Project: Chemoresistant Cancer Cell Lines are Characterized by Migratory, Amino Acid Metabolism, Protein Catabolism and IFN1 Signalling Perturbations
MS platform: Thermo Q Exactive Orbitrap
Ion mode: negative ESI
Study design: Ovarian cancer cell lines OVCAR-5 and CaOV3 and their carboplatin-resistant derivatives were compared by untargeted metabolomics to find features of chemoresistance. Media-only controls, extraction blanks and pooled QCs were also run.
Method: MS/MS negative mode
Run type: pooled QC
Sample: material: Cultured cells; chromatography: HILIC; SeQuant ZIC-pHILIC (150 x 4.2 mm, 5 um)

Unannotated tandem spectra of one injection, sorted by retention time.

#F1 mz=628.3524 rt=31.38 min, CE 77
msms = [(569.931,14),(188.788,13),(168.203,13),(136.862,28),(134.865,100),(132.868,83),(92.067,70),(63.011,12),(60.949,10)]

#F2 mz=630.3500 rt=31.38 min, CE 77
msms = [(401.473,25),(175.199,18),(165.899,17),(144.988,15),(136.862,62),(134.865,100),(132.868,97),(109.134,17),(92.067,98)]

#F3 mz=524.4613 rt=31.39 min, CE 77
msms = [(440.334,4),(285.203,4),(230.766,8),(225.045,4),(200.846,4),(167.808,4),(134.865,9),(132.868,100),(97.118,4),(93.857,3),(50.002,3)]

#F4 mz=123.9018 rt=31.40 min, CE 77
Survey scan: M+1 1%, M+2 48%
msms = [(123.902,100),(84.951,1),(82.954,1)]

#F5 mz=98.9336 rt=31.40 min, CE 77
msms = [(98.934,100),(96.918,1),(91.939,1),(80.923,8),(60.993,3)]

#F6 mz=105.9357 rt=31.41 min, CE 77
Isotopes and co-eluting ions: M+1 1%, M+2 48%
msms = [(105.936,100),(92.067,2),(78.948,1)]

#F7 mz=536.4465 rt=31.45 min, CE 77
msms = [(307.006,1),(138.860,4),(136.862,14),(134.865,11),(132.867,2),(92.071,3),(92.064,4),(84.951,43),(82.954,100),(68.956,10),(66.959,23)]

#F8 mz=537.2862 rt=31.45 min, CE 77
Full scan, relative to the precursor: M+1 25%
msms = [(455.034,3),(404.837,3),(385.701,3),(301.738,3),(178.921,3),(138.860,8),(136.863,30),(134.865,23),(84.951,100),(82.992,3),(82.954,60),(68.956,23),(66.959,11),(50.958,2)]

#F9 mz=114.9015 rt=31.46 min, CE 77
msms = [(114.902,100),(92.069,1)]

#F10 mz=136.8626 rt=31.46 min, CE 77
msms = [(136.863,100),(96.936,4)]

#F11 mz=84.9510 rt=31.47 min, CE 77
msms = [(84.951,100),(68.956,32),(52.961,1)]

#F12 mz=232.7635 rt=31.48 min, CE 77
msms = [(232.764,2),(136.862,1),(134.865,100),(132.868,73),(92.066,2)]

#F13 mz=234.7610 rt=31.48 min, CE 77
msms = [(234.761,2),(136.863,46),(134.865,100),(132.868,16),(92.067,1)]

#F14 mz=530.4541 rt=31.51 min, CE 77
msms = [(288.900,2),(234.761,4),(232.763,6),(136.863,28),(134.865,100),(132.868,68),(95.960,1),(92.070,5),(92.064,4),(56.898,1),(54.939,1)]

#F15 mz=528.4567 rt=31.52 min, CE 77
msms = [(459.947,1),(287.898,1),(234.760,2),(232.763,7),(230.765,4),(136.863,12),(134.865,81),(132.868,100),(113.119,1),(111.939,1),(99.912,1),(92.068,6),(54.958,1)]

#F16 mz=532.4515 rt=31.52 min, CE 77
msms = [(408.064,2),(236.758,3),(234.760,7),(232.763,3),(138.860,4),(136.863,54),(134.865,100),(132.868,46),(115.848,2),(92.070,7)]

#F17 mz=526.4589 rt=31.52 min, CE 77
msms = [(232.763,3),(230.766,4),(179.146,1),(134.865,38),(132.868,100),(101.106,1),(92.066,7)]

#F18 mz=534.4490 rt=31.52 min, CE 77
msms = [(234.761,2),(138.860,3),(136.863,21),(134.865,27),(132.868,8),(82.954,100),(66.959,22)]

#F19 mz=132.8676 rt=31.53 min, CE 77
msms = [(132.868,100),(121.075,1)]

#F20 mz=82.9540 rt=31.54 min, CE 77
msms = [(82.954,100),(66.959,28)]

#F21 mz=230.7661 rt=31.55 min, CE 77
msms = [(134.865,1),(132.868,100),(94.920,1),(92.066,2),(82.954,2)]

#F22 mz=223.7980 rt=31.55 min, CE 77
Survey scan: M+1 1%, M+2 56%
msms = [(223.798,7),(134.865,3),(132.868,1),(126.903,1),(125.899,100),(124.905,3),(123.902,96),(92.070,1),(92.065,2),(83.050,7),(81.034,4)]

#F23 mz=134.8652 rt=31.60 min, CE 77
msms = [(134.865,100)]

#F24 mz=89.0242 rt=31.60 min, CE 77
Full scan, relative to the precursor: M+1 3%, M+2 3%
msms = [(89.024,100),(87.008,2),(71.014,2)]

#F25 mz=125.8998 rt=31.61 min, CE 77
msms = [(125.900,100),(92.069,1),(92.063,1)]

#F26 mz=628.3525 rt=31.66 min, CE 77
msms = [(573.027,18),(327.215,18),(272.288,15),(169.797,17),(136.863,18),(134.865,100),(132.868,91),(92.069,91),(56.981,16)]

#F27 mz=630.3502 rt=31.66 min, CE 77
msms = [(542.345,23),(506.096,22),(292.743,19),(136.863,36),(134.865,100),(132.868,56),(92.067,97),(68.086,16)]

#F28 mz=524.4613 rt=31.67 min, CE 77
msms = [(396.466,5),(230.767,5),(211.785,4),(197.214,5),(134.865,12),(132.868,100),(95.122,4),(92.045,5),(87.106,4),(79.957,6),(76.023,4),(61.988,4)]

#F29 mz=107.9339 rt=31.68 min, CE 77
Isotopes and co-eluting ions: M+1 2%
msms = [(107.934,100),(92.069,2),(77.211,2),(75.293,2),(67.248,2),(58.599,2)]

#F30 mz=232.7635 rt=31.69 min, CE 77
msms = [(232.763,2),(136.863,2),(134.865,100),(132.868,70),(92.068,2)]

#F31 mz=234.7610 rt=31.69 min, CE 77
msms = [(234.761,2),(136.863,49),(134.865,100),(132.868,16),(92.069,1)]

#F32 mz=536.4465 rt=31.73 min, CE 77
msms = [(218.921,1),(174.974,1),(138.860,4),(136.862,12),(134.865,9),(132.867,2),(92.066,6),(84.951,44),(82.954,100),(82.063,1),(68.956,11),(66.959,24)]

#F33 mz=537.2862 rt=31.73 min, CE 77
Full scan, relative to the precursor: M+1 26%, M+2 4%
msms = [(236.759,2),(194.225,3),(138.860,7),(136.863,30),(134.865,21),(84.951,100),(82.954,63),(72.902,2),(68.956,23),(66.959,13)]

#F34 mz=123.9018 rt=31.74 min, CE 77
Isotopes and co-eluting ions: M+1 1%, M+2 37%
msms = [(123.902,100),(82.954,1)]

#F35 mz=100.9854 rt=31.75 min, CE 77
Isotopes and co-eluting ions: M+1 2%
msms = [(80.012,10),(61.988,21),(60.993,100),(56.996,91),(56.908,9)]

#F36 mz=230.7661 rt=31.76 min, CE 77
msms = [(134.865,4),(132.868,100)]

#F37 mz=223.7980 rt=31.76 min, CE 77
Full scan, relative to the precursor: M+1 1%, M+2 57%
msms = [(223.798,7),(134.865,3),(132.867,1),(126.903,1),(125.899,95),(124.905,2),(123.902,100),(92.068,2),(83.050,5),(81.034,3)]

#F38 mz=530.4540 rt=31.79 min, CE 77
msms = [(416.484,2),(234.761,5),(232.764,7),(230.765,3),(172.123,2),(136.863,30),(134.865,100),(132.868,72),(130.005,2),(92.067,11),(58.048,2)]

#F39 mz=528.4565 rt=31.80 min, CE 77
msms = [(352.801,2),(234.761,3),(232.763,7),(230.766,3),(162.865,1),(136.863,10),(134.865,82),(132.868,100),(92.071,3),(92.064,4)]

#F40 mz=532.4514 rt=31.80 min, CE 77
msms = [(500.856,2),(307.971,2),(295.036,2),(242.132,2),(234.760,7),(232.763,5),(138.860,5),(136.863,49),(134.865,100),(132.868,49),(128.993,2),(120.842,2),(92.070,6),(83.925,1)]

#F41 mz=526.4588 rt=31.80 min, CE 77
msms = [(232.762,4),(230.765,5),(228.853,2),(173.132,2),(134.865,41),(132.868,100),(92.070,5),(92.064,3)]

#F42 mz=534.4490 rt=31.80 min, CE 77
msms = [(236.759,2),(234.761,2),(138.860,3),(136.863,18),(134.865,26),(132.868,8),(82.954,100),(66.959,22)]

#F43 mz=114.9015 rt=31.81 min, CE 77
msms = [(114.936,2),(114.901,100)]

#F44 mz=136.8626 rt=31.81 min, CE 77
msms = [(136.863,100),(96.935,4),(92.068,1)]

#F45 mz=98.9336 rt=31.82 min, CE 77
msms = [(98.934,100),(96.918,1),(91.939,2),(80.923,8),(64.928,1),(60.993,3)]

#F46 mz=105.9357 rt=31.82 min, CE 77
msms = [(105.936,100),(92.141,1),(90.123,1),(86.173,1)]

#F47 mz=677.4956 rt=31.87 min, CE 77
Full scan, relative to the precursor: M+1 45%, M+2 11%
msms = [(638.901,35),(514.089,31),(451.330,34),(327.309,25),(181.086,26),(132.170,26),(116.935,27),(92.070,100),(83.050,66),(81.034,57)]

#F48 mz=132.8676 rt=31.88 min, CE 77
msms = [(132.868,100),(92.068,1)]

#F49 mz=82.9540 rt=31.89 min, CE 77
msms = [(82.954,100),(66.959,29)]

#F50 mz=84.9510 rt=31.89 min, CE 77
msms = [(84.951,100),(68.956,30),(52.961,2)]

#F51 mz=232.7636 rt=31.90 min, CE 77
msms = [(232.763,2),(134.865,100),(132.868,70),(92.068,3),(90.941,1)]
